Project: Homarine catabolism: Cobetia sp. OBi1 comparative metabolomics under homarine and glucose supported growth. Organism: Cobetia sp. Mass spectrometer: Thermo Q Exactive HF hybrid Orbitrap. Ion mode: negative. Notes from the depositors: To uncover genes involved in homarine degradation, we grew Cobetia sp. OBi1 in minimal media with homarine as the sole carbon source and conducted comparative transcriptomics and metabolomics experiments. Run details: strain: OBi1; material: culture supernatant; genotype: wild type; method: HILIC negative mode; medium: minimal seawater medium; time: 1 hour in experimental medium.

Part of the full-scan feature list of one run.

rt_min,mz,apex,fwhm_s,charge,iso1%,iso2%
2.10,212.036,3.2e5,10,-,-,-
2.10,211.098,3.0e5,14,-,-,-
2.10,133.051,2.8e5,5,-,-,-
2.10,136.051,2.6e5,5,-,-,-
2.10,177.078,1.9e5,5,-,-,-
2.10,96.056,1.5e5,7,-,-,-
2.11,474.287,8.4e4,45,-,-,-
2.11,340.204,7.0e4,4,-,-,-
2.11,190.014,6.7e4,4,-,-,-
2.11,299.093,6.2e4,5,-,-,-
2.13,215.010,2.0e5,158,-,-,-
2.13,217.108,1.3e5,12,-,-,-
2.13,196.040,1.1e5,9,-,-,-
2.13,255.013,9.6e4,5,-,-,-
2.13,151.076,8.6e4,6,-,-,-
2.13,72.992,8.4e4,30,-,-,-
2.13,148.040,8.1e4,6,-,-,-
2.13,186.056,7.0e4,7,-,-,-
2.14,257.104,1.9e5,12,-,-,-
2.14,192.030,1.7e5,8,-,-,-
2.14,174.970,9.8e4,11,-,-,-
2.14,229.051,9.2e4,6,-,-,-
2.16,204.017,3.4e5,8,-,-,-
2.16,229.026,1.7e5,6,-,-,-
2.16,324.019,1.0e5,4,-,-,-
2.16,197.036,9.9e4,7,-,-,-
2.16,180.030,8.8e4,5,-,-,-
2.16,173.957,7.9e4,7,-,-,-
2.16,248.582,7.3e4,4,-,-,-
2.16,227.058,6.7e4,30,-,-,-
2.16,265.158,6.4e4,27,-,-,-
2.17,256.029,3.3e5,6,-,-,-
2.17,179.034,2.6e5,6,-,-,-
2.17,133.991,2.0e5,15,-,-,-
2.17,261.135,1.3e5,5,-,-,-
2.17,119.049,9.9e4,6,-,-,-
2.17,271.029,9.6e4,6,-,-,-
2.17,240.031,8.1e4,10,-,-,-
2.17,137.060,7.5e4,9,-,-,-
2.17,215.525,6.9e4,4,-,-,-
2.19,151.092,2.2e5,9,-,-,-
2.19,194.013,1.3e5,5,-,-,-
2.19,225.161,1.1e5,4,-,-,-
2.19,149.000,1.0e5,4,-,-,-
2.19,199.061,1.0e5,10,-,-,-
2.19,272.024,9.8e4,4,-,-,-
2.19,83.049,8.0e4,6,-,-,-
2.20,120.056,4.1e5,4,-,-,-
2.20,130.040,4.0e5,5,-,-,-
2.20,145.051,3.9e5,4,-,-,-
2.20,163.062,3.9e5,4,-,-,-
2.20,151.006,3.7e5,5,-,-,-
2.20,118.040,3.2e5,4,-,-,-
2.20,133.051,3.0e5,6,-,-,-
2.20,168.030,3.0e5,5,-,-,-
2.20,148.051,3.0e5,5,-,-,-
2.20,147.067,2.7e5,5,-,-,-
2.20,186.078,2.7e5,10,-,-,-
2.20,150.067,2.6e5,10,-,-,-
2.20,136.051,2.6e5,10,-,-,-
2.20,134.035,2.5e5,5,-,-,-
2.20,233.103,2.3e5,4,-,-,-
2.20,74.990,2.3e5,4,-,-,-
2.20,183.066,2.2e5,5,-,-,-
2.20,155.071,2.2e5,5,-,-,-
2.20,123.044,2.1e5,5,-,-,-
2.20,157.995,2.0e5,4,-,-,-
2.20,127.039,2.0e5,5,-,-,-
2.20,144.056,2.0e5,8,-,-,-
2.20,146.072,1.8e5,6,-,-,-
2.20,175.062,1.7e5,12,-,-,-
2.20,92.021,1.7e5,4,-,-,-
2.20,197.082,1.6e5,6,-,-,-
2.20,226.109,1.6e5,4,-,-,-
2.20,113.023,1.6e5,5,-,-,-
2.20,97.065,1.5e5,3,-,-,-
2.20,229.108,1.5e5,10,-,-,-
2.20,113.060,1.4e5,6,-,-,-
2.20,200.094,1.4e5,9,-,-,-
2.20,161.082,1.4e5,9,-,-,-
2.20,185.046,1.3e5,9,-,-,-
2.20,199.051,1.3e5,9,-,-,-
2.20,135.067,1.3e5,4,-,-,-
2.20,160.051,1.3e5,7,-,-,-
2.20,175.097,1.1e5,5,-,-,-
2.20,116.025,1.1e5,9,-,-,-
2.20,119.061,1.1e5,8,-,-,-
2.20,227.601,1.0e5,16,-,-,-
2.20,162.078,9.8e4,9,-,-,-
2.20,184.062,9.1e4,8,-,-,-
2.20,61.036,8.0e4,6,-,-,-
2.20,417.078,8.0e4,8,-,-,-
2.20,111.008,6.4e4,11,-,-,-
2.22,122.032,4.1e5,4,-,-,-
2.22,105.045,4.1e5,6,-,-,-
2.22,144.045,3.7e5,5,-,-,-
2.22,189.019,3.4e5,5,-,-,-
2.22,151.039,3.3e5,4,-,-,-
2.22,127.076,3.2e5,5,-,-,-
2.22,205.025,3.0e5,5,-,-,-
2.22,159.066,2.9e5,7,-,-,-
2.22,136.040,2.8e5,4,-,-,-
2.22,189.077,2.8e5,5,-,-,-
2.22,131.036,2.5e5,11,-,-,-
2.22,215.092,2.4e5,4,-,-,-
2.22,167.997,2.3e5,3,-,-,-
2.22,201.113,2.2e5,9,-,-,-
2.22,79.956,2.2e5,5,-,-,-
2.22,166.081,2.2e5,5,-,-,-
2.22,203.093,2.1e5,5,-,-,-
2.22,198.078,2.1e5,4,-,-,-
2.22,330.963,2.1e5,12,-,-,-
2.22,141.055,1.9e5,5,-,-,-
2.22,90.009,1.7e5,8,-,-,-
2.22,201.077,1.7e5,17,-,-,-
2.22,162.067,1.7e5,9,-,-,-
2.22,419.079,1.6e5,4,-,-,-
2.22,169.051,1.5e5,5,-,-,-
2.22,189.113,1.4e5,5,-,-,-
2.22,203.056,1.4e5,4,-,-,-
2.22,119.024,1.4e5,7,-,-,-
2.22,111.044,1.4e5,5,-,-,-
2.22,150.055,1.3e5,5,-,-,-
2.22,231.088,1.3e5,5,-,-,-
2.22,195.056,1.2e5,9,-,-,-
2.22,158.082,1.1e5,4,-,-,-
2.22,213.030,9.3e4,8,-,-,-
2.22,189.030,9.0e4,10,-,-,-
2.22,93.008,8.9e4,21,-,-,-
2.22,89.013,8.8e4,8,-,-,-
2.22,395.096,8.1e4,7,-,-,-
2.22,165.078,7.6e4,7,-,-,-
2.22,149.046,7.4e4,8,-,-,-
2.22,111.937,5.6e4,9,-,-,-
2.23,113.035,4.2e5,6,-,-,-
2.23,214.081,3.3e5,18,-,-,-
2.23,101.023,8.9e4,26,-,-,-
2.23,185.035,8.5e4,9,-,-,-
2.25,209.999,3.2e5,10,-,-,-
2.25,61.027,7.2e4,16,-,-,-
2.26,85.028,3.9e5,17,-,-,-
2.26,239.095,1.0e5,13,-,-,-
2.26,272.884,9.9e4,29,-,-,-
2.26,216.089,9.4e4,7,-,-,-
2.28,259.074,3.5e5,60,-,-,-
2.28,497.174,1.5e5,29,-,-,-
2.28,195.906,1.1e5,6,-,-,-
2.28,188.093,9.2e4,21,-,-,-
2.28,413.054,8.5e4,25,-,-,-
2.31,239.088,4.3e5,161,-,-,-
2.31,194.906,3.4e5,46,-,-,-
2.31,102.055,1.6e5,98,-,-,-
2.31,408.940,1.4e5,14,-,-,-
2.31,125.035,8.0e4,9,-,-,-
2.31,299.067,6.3e4,5,-,-,-
2.32,157.011,8.5e4,11,-,-,-
2.32,158.986,6.9e4,5,-,-,-
2.32,210.501,5.9e4,6,-,-,-
2.32,155.946,5.9e4,29,-,-,-
2.34,174.954,1.1e5,95,-,-,-
2.34,239.096,8.4e4,35,-,-,-
2.35,167.057,1.2e5,47,-,-,-
2.35,128.035,8.9e4,66,-,-,-
2.37,61.017,5.2e4,4,-,-,-
2.39,169.098,1.2e5,27,-,-,-
2.39,168.050,9.3e4,47,-,-,-
2.40,61.001,2.4e5,11,-,-,-
2.42,65.013,4.5e5,8,-,-,-
2.42,92.024,4.4e5,6,-,-,-
2.42,98.024,2.9e5,56,-,-,-
2.42,124.051,2.1e5,9,-,-,-
2.42,66.009,2.1e5,8,-,-,-
2.42,123.901,1.3e5,19,-,-,-
2.42,149.046,9.3e4,5,-,-,-
2.42,190.073,6.3e4,5,-,-,-
2.42,146.035,5.2e4,5,-,-,-
2.43,232.925,1.6e5,48,-,-,-
2.43,126.904,5.7e4,8,-,-,-
2.45,138.067,1.9e5,7,-,-,-
2.45,108.056,1.1e5,7,-,-,-
2.45,125.035,1.1e5,6,-,-,-
2.45,127.050,5.9e4,12,-,-,-
2.46,86.024,3.7e5,56,-,-,-
2.46,68.013,3.4e5,7,-,-,-
2.46,123.056,3.3e5,8,-,-,-
2.46,82.029,2.9e5,8,-,-,-
2.46,105.045,2.8e5,6,-,-,-
2.46,111.055,2.7e5,8,-,-,-
2.46,136.051,2.7e5,7,-,-,-
2.46,163.062,2.5e5,8,-,-,-
2.46,65.997,2.3e5,6,-,-,-
2.46,186.078,2.0e5,7,-,-,-
2.46,114.019,1.9e5,15,-,-,-
2.46,110.035,1.9e5,8,-,-,-
2.46,173.957,1.8e5,49,-,-,-
2.46,134.072,1.3e5,6,-,-,-
2.46,119.061,6.0e4,5,-,-,-
2.48,201.023,1.8e5,25,-,-,-
2.48,121.955,5.6e4,16,-,-,-
2.49,337.907,3.4e5,23,-,-,-
